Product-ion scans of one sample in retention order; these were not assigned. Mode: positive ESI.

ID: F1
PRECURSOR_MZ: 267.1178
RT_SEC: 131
• 84.041 / 15
• 98.940 / 9
• 103.020 / 42
• 104.023 / 15
• 107.018 / 16
• 110.036 / 10
• 118.030 / 11
• 118.969 / 11
• 120.048 / 100
• 121.047 / 14
• 133.055 / 14
• 143.046 / 14
• 146.027 / 14
• 149.067 / 18
• 155.873 / 9
• 157.081 / 15
• 158.070 / 11
• 159.054 / 9
• 170.032 / 16
• 194.925 / 13
• 210.010 / 12
• 232.108 / 12

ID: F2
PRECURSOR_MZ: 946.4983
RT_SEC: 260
• 101.077 / 10
• 112.010 / 11
• 119.047 / 11
• 129.071 / 19
• 136.044 / 26
• 159.066 / 18
• 229.105 / 11
• 244.108 / 11
• 249.106 / 12
• 266.027 / 11
• 314.177 / 11
• 342.098 / 11
• 357.164 / 11
• 364.991 / 11
• 442.265 / 11
• 463.732 / 11
• 465.227 / 11
• 477.259 / 13
• 640.744 / 11
• 671.377 / 12
• 783.303 / 13
• 946.499 / 100

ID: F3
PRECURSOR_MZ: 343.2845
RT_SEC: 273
• 49.908 / 9
• 95.017 / 6
• 95.048 / 8
• 105.001 / 13
• 105.042 / 7
• 106.002 / 6
• 107.014 / 9
• 107.049 / 6
• 109.066 / 7
• 113.035 / 7
• 135.049 / 9
• 147.071 / 6
• 154.066 / 10
• 169.079 / 6
• 174.053 / 6
• 180.058 / 6
• 183.151 / 18
• 199.002 / 10
• 237.062 / 6
• 240.136 / 7
• 240.215 / 100
• 241.219 / 15

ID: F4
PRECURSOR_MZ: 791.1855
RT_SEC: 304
• 171.086 / 27
• 184.049 / 100
• 202.060 / 37
• 212.082 / 28
• 259.086 / 26
• 261.098 / 35
• 341.134 / 58
• 341.211 / 24
• 342.136 / 24
• 358.163 / 95
• 359.164 / 50
• 360.163 / 24
• 415.205 / 38
• 434.676 / 25
• 437.185 / 82
• 438.188 / 36
• 471.248 / 28
• 603.523 / 32
• 605.545 / 93
• 606.555 / 45
• 607.555 / 24
• 788.615 / 61

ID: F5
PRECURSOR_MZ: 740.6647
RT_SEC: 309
• 84.007 / 9
• 86.057 / 13
• 130.020 / 13
• 147.050 / 12
• 171.083 / 12
• 184.049 / 9
• 185.049 / 8
• 197.130 / 8
• 212.081 / 11
• 261.103 / 8
• 281.286 / 8
• 286.175 / 9
• 325.153 / 8
• 331.193 / 8
• 332.163 / 8
• 358.162 / 18
• 437.185 / 100
• 438.188 / 16
• 583.294 / 10
• 708.385 / 10
• 737.489 / 9
• 738.503 / 7

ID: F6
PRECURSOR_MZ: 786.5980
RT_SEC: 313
• 75.002 / 6
• 124.971 / 6
• 146.955 / 6
• 171.081 / 6
• 184.051 / 100
• 185.055 / 8
• 261.816 / 6
• 313.089 / 6
• 324.258 / 5
• 337.280 / 7
• 368.219 / 7
• 373.179 / 7
• 375.194 / 6
• 437.189 / 10
• 603.526 / 9
• 604.536 / 10
• 605.548 / 21
• 606.536 / 6
• 606.578 / 7
• 719.790 / 7
• 782.565 / 6
• 786.595 / 32

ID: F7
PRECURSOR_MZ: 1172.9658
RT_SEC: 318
• 184.042 / 12
• 269.743 / 14
• 302.356 / 13
• 341.129 / 17
• 341.952 / 13
• 358.163 / 100
• 359.158 / 23
• 360.180 / 14
• 404.175 / 14
• 438.215 / 11
• 439.260 / 11
• 471.249 / 21
• 501.262 / 15
• 520.337 / 23
• 521.349 / 14
• 524.249 / 13
• 542.312 / 42
• 543.315 / 14
• 584.346 / 14
• 756.542 / 21
• 758.553 / 21
• 760.593 / 13

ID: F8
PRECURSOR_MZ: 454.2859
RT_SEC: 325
• 83.044 / 7
• 95.048 / 8
• 97.067 / 6
• 103.042 / 6
• 109.069 / 6
• 120.046 / 15
• 123.986 / 11
• 126.022 / 6
• 140.044 / 6
• 153.102 / 6
• 189.075 / 6
• 207.144 / 5
• 233.060 / 6
• 239.221 / 14
• 240.121 / 7
• 253.124 / 7
• 257.234 / 10
• 282.263 / 11
• 311.253 / 5
• 313.260 / 100
• 314.262 / 25
• 315.267 / 8

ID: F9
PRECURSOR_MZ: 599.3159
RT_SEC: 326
• 97.065 / 10
• 99.084 / 8
• 111.084 / 14
• 135.086 / 9
• 152.130 / 10
• 167.017 / 9
• 192.990 / 9
• 201.049 / 9
• 220.115 / 10
• 240.081 / 15
• 251.075 / 9
• 265.237 / 10
• 270.276 / 9
• 271.101 / 8
• 276.132 / 10
• 324.233 / 11
• 339.279 / 100
• 340.280 / 30
• 452.272 / 9
• 468.256 / 9
• 518.326 / 10
• 594.356 / 10

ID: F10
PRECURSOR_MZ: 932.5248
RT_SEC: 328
• 143.091 / 4
• 146.958 / 5
• 184.046 / 5
• 433.227 / 8
• 459.240 / 22
• 460.267 / 8
• 476.268 / 15
• 477.270 / 5
• 518.316 / 100
• 519.319 / 36
• 520.324 / 6

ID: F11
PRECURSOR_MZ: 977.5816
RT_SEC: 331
• 104.074 / 5
• 184.049 / 9
• 454.283 / 5
• 479.326 / 5
• 496.333 / 100
• 497.339 / 31
• 498.342 / 8
• 518.312 / 13

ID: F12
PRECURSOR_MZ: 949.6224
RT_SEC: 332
• 104.073 / 15
• 105.077 / 11
• 159.063 / 8
• 247.093 / 8
• 340.274 / 8
• 392.222 / 8
• 421.221 / 9
• 455.303 / 8
• 459.241 / 8
• 478.305 / 14
• 496.267 / 8
• 496.332 / 100
• 497.333 / 50
• 498.326 / 11
• 498.354 / 14
• 499.358 / 9
• 518.313 / 30
• 519.318 / 12
• 520.306 / 24
• 575.432 / 10
• 634.229 / 9
• 808.596 / 9

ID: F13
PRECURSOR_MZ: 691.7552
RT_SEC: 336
• 87.016 / 19
• 121.056 / 24
• 146.950 / 18
• 155.030 / 19
• 157.074 / 19
• 184.049 / 36
• 185.052 / 27
• 200.116 / 18
• 221.092 / 26
• 233.145 / 18
• 262.083 / 20
• 268.217 / 23
• 269.215 / 21
• 382.260 / 75
• 389.213 / 18
• 450.337 / 29
• 485.257 / 39
• 486.257 / 26
• 495.347 / 24
• 544.332 / 100
• 545.332 / 79
• 546.341 / 27

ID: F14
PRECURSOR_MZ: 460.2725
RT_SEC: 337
• 44.918 / 11
• 133.071 / 10
• 136.901 / 9
• 145.970 / 23
• 159.084 / 10
• 176.969 / 49
• 177.970 / 12
• 194.981 / 21
• 200.097 / 10
• 228.959 / 11
• 267.277 / 10
• 270.909 / 10
• 290.269 / 11
• 310.184 / 10
• 333.146 / 11
• 337.261 / 18
• 417.227 / 100
• 418.230 / 24
• 419.245 / 11
• 419.306 / 10
• 433.202 / 10
• 460.276 / 11

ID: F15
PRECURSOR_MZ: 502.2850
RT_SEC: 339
• 86.059 / 11
• 93.037 / 11
• 104.074 / 13
• 107.051 / 8
• 163.990 / 7
• 193.175 / 8
• 240.083 / 9
• 266.261 / 7
• 313.256 / 11
• 334.297 / 7
• 335.254 / 7
• 339.279 / 13
• 340.281 / 7
• 354.191 / 7
• 365.297 / 8
• 393.330 / 9
• 401.235 / 10
• 445.261 / 100
• 446.259 / 14
• 459.241 / 25
• 460.247 / 11
• 462.937 / 7

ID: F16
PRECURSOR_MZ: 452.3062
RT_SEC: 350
• 82.027 / 8
• 84.006 / 6
• 97.061 / 6
• 98.967 / 7
• 109.070 / 8
• 119.054 / 13
• 136.992 / 7
• 149.062 / 6
• 159.096 / 6
• 191.061 / 6
• 266.238 / 7
• 273.111 / 7
• 279.213 / 6
• 280.284 / 100
• 281.286 / 16
• 298.294 / 34
• 299.043 / 17
• 299.298 / 7
• 300.302 / 6
• 357.247 / 6
• 370.159 / 7
• 452.301 / 6

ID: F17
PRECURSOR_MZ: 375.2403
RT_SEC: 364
• 93.044 / 14
• 95.019 / 17
• 100.040 / 14
• 102.025 / 21
• 105.032 / 13
• 107.063 / 14
• 119.052 / 14
• 123.056 / 19
• 131.056 / 26
• 142.048 / 12
• 149.031 / 12
• 161.071 / 13
• 170.083 / 13
• 183.107 / 16
• 184.063 / 14
• 189.115 / 12
• 226.194 / 16
• 270.217 / 13
• 270.325 / 17
• 285.203 / 13
• 326.328 / 22
• 375.238 / 100

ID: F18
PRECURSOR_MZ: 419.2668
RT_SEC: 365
• 82.977 / 10
• 93.035 / 9
• 120.054 / 10
• 121.056 / 10
• 142.032 / 8
• 148.052 / 10
• 148.992 / 9
• 149.043 / 10
• 157.097 / 11
• 158.000 / 11
• 159.086 / 9
• 196.990 / 8
• 217.104 / 9
• 235.116 / 8
• 250.908 / 8
• 256.240 / 11
• 293.126 / 10
• 294.126 / 8
• 333.088 / 8
• 343.199 / 8
• 361.158 / 14
• 419.267 / 100

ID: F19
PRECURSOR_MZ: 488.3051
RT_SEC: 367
• 115.873 / 9
• 120.933 / 19
• 122.929 / 10
• 124.081 / 10
• 140.046 / 9
• 149.070 / 9
• 152.979 / 10
• 165.065 / 10
• 176.969 / 89
• 177.974 / 12
• 182.051 / 9
• 190.035 / 10
• 194.978 / 17
• 204.096 / 10
• 249.113 / 10
• 311.196 / 9
• 399.767 / 8
• 444.379 / 9
• 445.262 / 100
• 446.263 / 33
• 446.298 / 9
• 447.275 / 9

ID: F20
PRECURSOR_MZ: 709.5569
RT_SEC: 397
• 184.050 / 20
• 186.054 / 6
• 353.255 / 100
• 354.259 / 18
• 379.272 / 68
• 380.274 / 21
• 381.277 / 5

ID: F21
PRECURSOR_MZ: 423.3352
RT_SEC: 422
• 86.058 / 16
• 95.050 / 12
• 98.949 / 18
• 98.967 / 14
• 99.021 / 11
• 110.036 / 16
• 128.016 / 13
• 134.034 / 17
• 141.043 / 11
• 143.053 / 11
• 144.052 / 100
• 146.984 / 15
• 149.996 / 10
• 152.972 / 16
• 154.992 / 16
• 162.951 / 11
• 221.057 / 11
• 228.211 / 15
• 347.285 / 11
• 349.188 / 12
• 380.221 / 11
• 408.471 / 17

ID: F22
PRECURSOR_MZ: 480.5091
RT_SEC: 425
• 84.991 / 9
• 88.037 / 9
• 121.096 / 6
• 130.090 / 6
• 156.969 / 6
• 169.136 / 6
• 177.087 / 6
• 178.201 / 5
• 215.997 / 7
• 228.213 / 8
• 242.273 / 5
• 256.250 / 8
• 257.245 / 6
• 284.284 / 9
• 285.312 / 5
• 296.279 / 5
• 300.979 / 6
• 311.271 / 5
• 419.241 / 5
• 457.403 / 7
• 478.376 / 6
• 480.510 / 100

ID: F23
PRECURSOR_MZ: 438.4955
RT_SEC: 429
• 92.027 / 3
• 97.043 / 4
• 117.043 / 3
• 133.069 / 4
• 196.104 / 3
• 198.181 / 3
• 214.191 / 3
• 214.234 / 5
• 227.140 / 4
• 242.265 / 3
• 243.267 / 3
• 256.242 / 4
• 270.302 / 3
• 288.285 / 3
• 372.769 / 3
• 376.089 / 3
• 404.235 / 3
• 407.969 / 4
• 419.750 / 4
• 421.315 / 3
• 425.123 / 4
• 438.495 / 100

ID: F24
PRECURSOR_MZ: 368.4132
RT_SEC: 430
• 77.975 / 12
• 88.042 / 9
• 102.060 / 11
• 105.037 / 10
• 112.082 / 9
• 119.056 / 11
• 130.052 / 12
• 131.058 / 19
• 144.067 / 12
• 144.113 / 11
• 145.117 / 14
• 148.093 / 12
• 159.091 / 22
• 161.106 / 10
• 181.066 / 9
• 215.158 / 12
• 229.179 / 10
• 230.119 / 12
• 247.237 / 10
• 310.261 / 12
• 324.315 / 18
• 368.416 / 100

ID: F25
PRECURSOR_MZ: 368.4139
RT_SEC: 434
• 95.056 / 7
• 105.035 / 8
• 109.089 / 7
• 117.036 / 7
• 123.082 / 9
• 133.078 / 6
• 143.967 / 6
• 144.109 / 8
• 147.092 / 8
• 148.980 / 7
• 191.154 / 7
• 201.142 / 12
• 278.260 / 9
• 310.155 / 8
• 324.310 / 15
• 325.316 / 8
• 333.196 / 6
• 352.304 / 8
• 354.655 / 7
• 365.249 / 7
• 366.201 / 6
• 368.413 / 100

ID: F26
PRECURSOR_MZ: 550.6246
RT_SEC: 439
• 121.069 / 8
• 131.035 / 6
• 172.097 / 7
• 175.086 / 7
• 212.226 / 6
• 226.235 / 6
• 264.258 / 10
• 276.258 / 6
• 278.031 / 7
• 296.251 / 8
• 298.335 / 8
• 363.158 / 7
• 363.183 / 7
• 370.784 / 6
• 377.401 / 7
• 394.660 / 7
• 399.362 / 7
• 475.279 / 7
• 497.275 / 11
• 534.555 / 7
• 548.607 / 8
• 550.624 / 100

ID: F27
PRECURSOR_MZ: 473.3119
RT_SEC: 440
• 147.090 / 7
• 173.012 / 6
• 249.051 / 52
• 250.054 / 13
• 305.116 / 94
• 306.121 / 14
• 361.182 / 100
• 362.184 / 27
• 363.187 / 5
• 417.247 / 21
• 418.250 / 7

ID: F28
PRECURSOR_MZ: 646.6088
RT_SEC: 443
• 78.040 / 4
• 79.015 / 4
• 99.931 / 4
• 196.879 / 5
• 211.190 / 5
• 234.163 / 4
• 250.233 / 9
• 251.240 / 6
• 252.250 / 19
• 253.251 / 7
• 262.236 / 62
• 263.237 / 25
• 264.252 / 100
• 265.253 / 28
• 280.248 / 13
• 280.293 / 6
• 282.266 / 21
• 283.268 / 8
• 628.600 / 15
• 629.604 / 6
• 643.286 / 4
• 643.578 / 5

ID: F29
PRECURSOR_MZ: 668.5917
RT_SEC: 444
• 249.053 / 10
• 283.245 / 15
• 311.285 / 16
• 384.141 / 12
• 439.192 / 17
• 440.204 / 17
• 441.204 / 16
• 495.260 / 15
• 496.264 / 60
• 497.266 / 46
• 498.265 / 12
• 551.318 / 12
• 552.329 / 37
• 553.328 / 31
• 554.330 / 20
• 607.393 / 13
• 608.390 / 11
• 609.391 / 22
• 610.391 / 14
• 629.369 / 18
• 665.451 / 13
• 668.594 / 100

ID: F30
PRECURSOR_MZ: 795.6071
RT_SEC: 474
• 86.060 / 4
• 124.966 / 4
• 126.024 / 4
• 129.072 / 6
• 132.050 / 4
• 156.884 / 4
• 184.049 / 100
• 185.055 / 7
• 208.084 / 4
• 219.119 / 4
• 252.295 / 4
• 314.079 / 5
• 339.276 / 7
• 453.270 / 4
• 465.086 / 5
• 536.210 / 4
• 606.544 / 22
• 607.550 / 13
• 624.723 / 4

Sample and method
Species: Homo sapiens
Mass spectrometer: maXis
Preparation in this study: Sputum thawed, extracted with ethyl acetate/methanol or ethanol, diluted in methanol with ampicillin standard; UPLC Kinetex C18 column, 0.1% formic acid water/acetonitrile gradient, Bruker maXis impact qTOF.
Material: sputum
Method: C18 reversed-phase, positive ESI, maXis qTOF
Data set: Cross Sectional CF Sputum Samples
